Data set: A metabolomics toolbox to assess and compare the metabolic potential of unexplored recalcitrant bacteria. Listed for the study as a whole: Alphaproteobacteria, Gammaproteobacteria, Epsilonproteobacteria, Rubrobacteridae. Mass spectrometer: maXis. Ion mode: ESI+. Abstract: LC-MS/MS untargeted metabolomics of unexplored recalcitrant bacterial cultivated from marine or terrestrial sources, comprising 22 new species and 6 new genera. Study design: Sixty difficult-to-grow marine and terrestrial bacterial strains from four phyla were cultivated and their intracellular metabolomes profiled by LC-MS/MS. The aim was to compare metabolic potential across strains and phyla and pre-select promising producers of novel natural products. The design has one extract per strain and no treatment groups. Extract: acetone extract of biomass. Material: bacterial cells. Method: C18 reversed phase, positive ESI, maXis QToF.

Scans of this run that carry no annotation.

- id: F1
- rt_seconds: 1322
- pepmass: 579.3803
m/z|I
226.9525|42
242.9259|70
265.9613|42
579.3810|1000

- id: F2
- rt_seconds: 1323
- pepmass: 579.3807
m/z|I
129.9884|35
265.9627|34
579.3806|1000

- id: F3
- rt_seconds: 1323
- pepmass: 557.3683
m/z|I
216.9245|54
284.9944|56
557.3672|1000

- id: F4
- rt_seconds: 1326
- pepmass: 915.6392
m/z|I
90.9774|60
158.9634|48
226.9525|116
265.9632|68
915.6395|1000

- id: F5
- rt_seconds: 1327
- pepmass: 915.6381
m/z|I
90.9766|48
129.9874|51
226.9518|87
265.9633|45
915.6384|1000

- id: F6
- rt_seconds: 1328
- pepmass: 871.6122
m/z|I
90.9768|62
226.9526|98
362.9276|45
869.0807|103
869.5854|81
871.6124|1000

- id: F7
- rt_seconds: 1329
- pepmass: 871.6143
m/z|I
90.9769|100
226.9522|108
362.9272|48
869.0833|137
869.5847|98
870.0865|38
871.6130|1000

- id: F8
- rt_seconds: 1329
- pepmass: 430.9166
m/z|I
90.9771|621
158.9645|772
226.9522|1000
227.9556|44
429.3210|195

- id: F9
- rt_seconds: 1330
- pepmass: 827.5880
m/z|I
90.9774|72
158.9649|48
226.9513|116
362.9280|44
827.5865|1000

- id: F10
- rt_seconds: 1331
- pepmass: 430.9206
m/z|I
90.9770|645
158.9647|822
226.9522|1000
227.9552|36
429.3196|202

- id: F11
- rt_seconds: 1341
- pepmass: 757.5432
m/z|I
226.9524|123
265.9627|51
757.5450|1000

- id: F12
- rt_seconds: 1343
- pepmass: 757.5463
m/z|I
90.9769|60
158.9648|46
226.9521|112
757.5448|1000

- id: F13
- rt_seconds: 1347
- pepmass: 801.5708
m/z|I
90.9771|41
226.9520|96
801.5699|1000

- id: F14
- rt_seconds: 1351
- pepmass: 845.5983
m/z|I
90.9774|75
129.9890|43
158.9643|49
226.9523|83
233.0759|45
265.9633|70
643.4317|87
845.5966|1000

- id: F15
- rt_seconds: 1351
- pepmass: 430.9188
m/z|I
90.9770|703
158.9646|892
226.9519|1000
227.9552|33
429.3197|224

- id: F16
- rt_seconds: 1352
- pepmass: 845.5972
m/z|I
90.9763|45
129.9877|35
158.9645|34
226.9516|78
233.0769|94
265.9631|68
643.4316|101
644.4345|45
779.4053|39
845.5968|1000

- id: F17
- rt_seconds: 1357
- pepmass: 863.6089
m/z|I
90.9766|49
226.9519|70
863.6082|1000

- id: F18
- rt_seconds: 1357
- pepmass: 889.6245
m/z|I
90.9777|50
226.9514|66
265.9629|50
889.6248|1000

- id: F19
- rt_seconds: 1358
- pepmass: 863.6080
m/z|I
90.9771|47
226.9522|67
863.6088|1000

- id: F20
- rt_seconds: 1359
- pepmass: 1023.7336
m/z|I
226.9517|55
1021.7155|62
1023.7322|1000

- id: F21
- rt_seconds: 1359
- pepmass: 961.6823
m/z|I
90.9768|72
226.9532|99
961.6821|1000

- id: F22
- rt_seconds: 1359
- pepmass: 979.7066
m/z|I
90.9775|74
129.9880|34
226.9522|33
977.6557|70
977.6909|71
979.7051|1000

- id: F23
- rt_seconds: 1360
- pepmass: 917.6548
m/z|I
90.9766|43
129.9883|37
226.9530|46
265.9633|40
917.6533|1000

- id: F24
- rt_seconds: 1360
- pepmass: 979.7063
m/z|I
226.9530|35
977.6500|46
979.7064|1000

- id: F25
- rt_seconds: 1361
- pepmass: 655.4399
m/z|I
624.4118|45
655.4386|1000

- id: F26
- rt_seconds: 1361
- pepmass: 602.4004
m/z|I
90.9767|83
129.9875|74
226.9518|112
265.9630|265
602.4006|1000

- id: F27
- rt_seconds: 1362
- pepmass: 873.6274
m/z|I
873.6284|1000

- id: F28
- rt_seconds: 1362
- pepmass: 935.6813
m/z|I
933.6521|215
935.6800|1000

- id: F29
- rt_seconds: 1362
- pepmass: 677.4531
m/z|I
646.4289|44
677.4529|1000

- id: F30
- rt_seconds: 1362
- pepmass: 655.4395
m/z|I
624.4162|59
655.4401|1000

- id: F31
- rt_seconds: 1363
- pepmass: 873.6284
m/z|I
90.9766|41
226.9517|64
265.9630|51
873.6279|1000

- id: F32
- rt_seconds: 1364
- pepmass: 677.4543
m/z|I
226.9521|68
675.4946|67
677.4540|1000

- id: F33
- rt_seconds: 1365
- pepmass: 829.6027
m/z|I
90.9771|45
226.9515|61
829.6016|1000

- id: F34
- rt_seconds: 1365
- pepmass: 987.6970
m/z|I
90.9773|72
129.9877|43
226.9515|62
987.6969|1000

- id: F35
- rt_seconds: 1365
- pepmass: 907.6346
m/z|I
90.9768|226
158.9644|97
226.9518|268
362.9276|176
430.9144|172
907.6334|1000

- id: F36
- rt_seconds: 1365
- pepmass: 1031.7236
m/z|I
90.9769|41
226.9528|53
1031.7214|1000

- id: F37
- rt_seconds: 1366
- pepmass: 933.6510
m/z|I
226.9509|84
932.1423|49
933.6512|1000

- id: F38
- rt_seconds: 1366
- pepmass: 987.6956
m/z|I
90.9775|24
226.9516|33
987.6955|1000

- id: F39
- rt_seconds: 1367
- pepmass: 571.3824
m/z|I
226.9512|29
571.3825|1000

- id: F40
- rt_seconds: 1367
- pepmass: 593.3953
m/z|I
562.3777|22
593.3954|1000

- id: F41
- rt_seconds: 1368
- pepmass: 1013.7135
m/z|I
90.9767|47
129.9886|28
158.9650|17
226.9528|44
265.9640|29
362.9254|20
401.9387|22
430.9140|35
469.9260|38
1013.7122|1000

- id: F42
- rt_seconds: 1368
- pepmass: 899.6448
m/z|I
90.9771|24
226.9529|29
265.9630|19
899.6455|1000

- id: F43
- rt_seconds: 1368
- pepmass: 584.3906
m/z|I
226.9522|20
242.9270|19
584.3907|1000

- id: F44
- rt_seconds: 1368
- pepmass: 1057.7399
m/z|I
90.9770|40
158.9648|29
226.9524|32
857.5574|20
1057.7380|1000

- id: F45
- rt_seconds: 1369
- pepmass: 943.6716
m/z|I
90.9768|151
129.9879|92
158.9646|92
226.9522|144
265.9623|126
362.9278|65
401.9374|69
430.9148|57
469.9250|98
941.6318|47
943.6708|1000

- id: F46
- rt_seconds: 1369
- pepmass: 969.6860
m/z|I
90.9769|21
158.9660|11
226.9513|22
362.9275|9
430.9143|10
969.6863|1000

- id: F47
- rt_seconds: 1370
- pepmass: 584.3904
m/z|I
90.9764|11
226.9531|33
242.9257|25
584.3901|1000

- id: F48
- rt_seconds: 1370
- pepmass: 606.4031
m/z|I
85.9978|17
90.9770|37
129.9877|36
158.9645|11
226.9522|73
265.9628|155
266.9648|9
401.9371|17
606.4030|1000

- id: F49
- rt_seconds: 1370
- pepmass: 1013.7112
m/z|I
90.9767|48
129.9877|26
158.9641|27
226.9523|36
265.9630|28
401.9379|33
430.9153|33
469.9250|36
733.4709|15
1013.7118|1000

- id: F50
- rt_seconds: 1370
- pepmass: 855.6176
m/z|I
90.9764|27
226.9514|63
265.9632|31
362.9295|20
430.9142|22
855.6184|1000

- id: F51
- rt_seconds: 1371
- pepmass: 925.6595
m/z|I
90.9764|12
226.9525|29
925.6593|1000

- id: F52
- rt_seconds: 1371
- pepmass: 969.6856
m/z|I
158.9640|14
226.9517|19
430.9147|13
689.4415|12
967.6351|16
969.6860|1000

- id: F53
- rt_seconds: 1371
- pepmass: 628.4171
m/z|I
227.2022|13
628.4165|1000

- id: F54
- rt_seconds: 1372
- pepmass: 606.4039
m/z|I
85.9976|26
90.9772|47
129.9880|50
158.9653|13
226.9519|85
265.9630|159
266.9673|11
333.9516|13
401.9385|17
606.4032|1000

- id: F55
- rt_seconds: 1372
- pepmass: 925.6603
m/z|I
90.9771|16
158.9650|16
226.9520|34
925.6603|1000

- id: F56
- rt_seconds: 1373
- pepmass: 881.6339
m/z|I
90.9771|14
226.9515|15
265.9617|11
881.6331|1000

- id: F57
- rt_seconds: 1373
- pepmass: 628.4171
m/z|I
227.2021|12
628.4164|1000

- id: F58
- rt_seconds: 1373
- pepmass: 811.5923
m/z|I
85.9975|32
90.9768|117
129.9888|77
158.9652|36
226.9521|149
265.9622|167
362.9274|40
401.9375|54
811.5907|1000

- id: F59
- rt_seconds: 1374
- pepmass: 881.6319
m/z|I
90.9768|15
226.9522|15
881.6313|1000

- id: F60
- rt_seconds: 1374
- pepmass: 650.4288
m/z|I
226.9512|13
227.2007|19
242.9259|15
650.4287|1000

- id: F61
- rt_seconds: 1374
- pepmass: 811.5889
m/z|I
90.9767|203
129.9876|113
158.9647|69
226.9516|293
265.9625|300
362.9267|98
401.9384|89
469.9229|49
811.5898|1000

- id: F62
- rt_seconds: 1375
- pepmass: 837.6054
m/z|I
90.9768|188
158.9637|45
226.9516|189
294.9395|40
362.9271|147
430.9139|107
498.9016|23
837.6058|1000

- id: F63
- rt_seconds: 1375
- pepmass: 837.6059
m/z|I
90.9768|81
158.9641|28
226.9515|120
265.9605|12
294.9391|20
362.9272|104
430.9145|80
498.9030|16
837.6066|1000

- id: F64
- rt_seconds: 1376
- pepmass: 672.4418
m/z|I
90.9768|53
129.9880|55
226.9524|84
227.2017|23
265.9628|170
362.9272|19
401.9383|26
672.4433|1000

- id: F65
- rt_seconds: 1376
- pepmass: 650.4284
m/z|I
242.9267|31
650.4299|1000

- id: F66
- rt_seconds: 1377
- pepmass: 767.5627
m/z|I
90.9766|229
226.9520|436
294.9410|52
362.9269|198
430.9133|99
765.5067|211
766.0090|117
767.5648|1000

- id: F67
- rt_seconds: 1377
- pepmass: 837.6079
m/z|I
90.9770|66
158.9643|16
226.9521|80
294.9407|20
362.9281|68
430.9143|70
835.5663|14
837.6069|1000

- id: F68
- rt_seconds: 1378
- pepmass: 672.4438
m/z|I
90.9770|38
129.9870|23
226.9515|44
227.2015|19
265.9627|99
672.4432|1000

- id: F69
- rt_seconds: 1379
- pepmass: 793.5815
m/z|I
793.5801|1000

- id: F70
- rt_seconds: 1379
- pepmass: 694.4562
m/z|I
227.2010|23
694.4560|1000

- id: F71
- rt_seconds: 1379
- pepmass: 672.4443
m/z|I
90.9766|50
129.9877|44
226.9518|118
265.9636|140
672.4428|1000

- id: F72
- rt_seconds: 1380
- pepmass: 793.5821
m/z|I
793.5811|1000

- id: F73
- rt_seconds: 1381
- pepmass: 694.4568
m/z|I
694.4555|1000

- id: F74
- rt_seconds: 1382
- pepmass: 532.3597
m/z|I
90.9767|44
226.9521|67
532.3596|1000
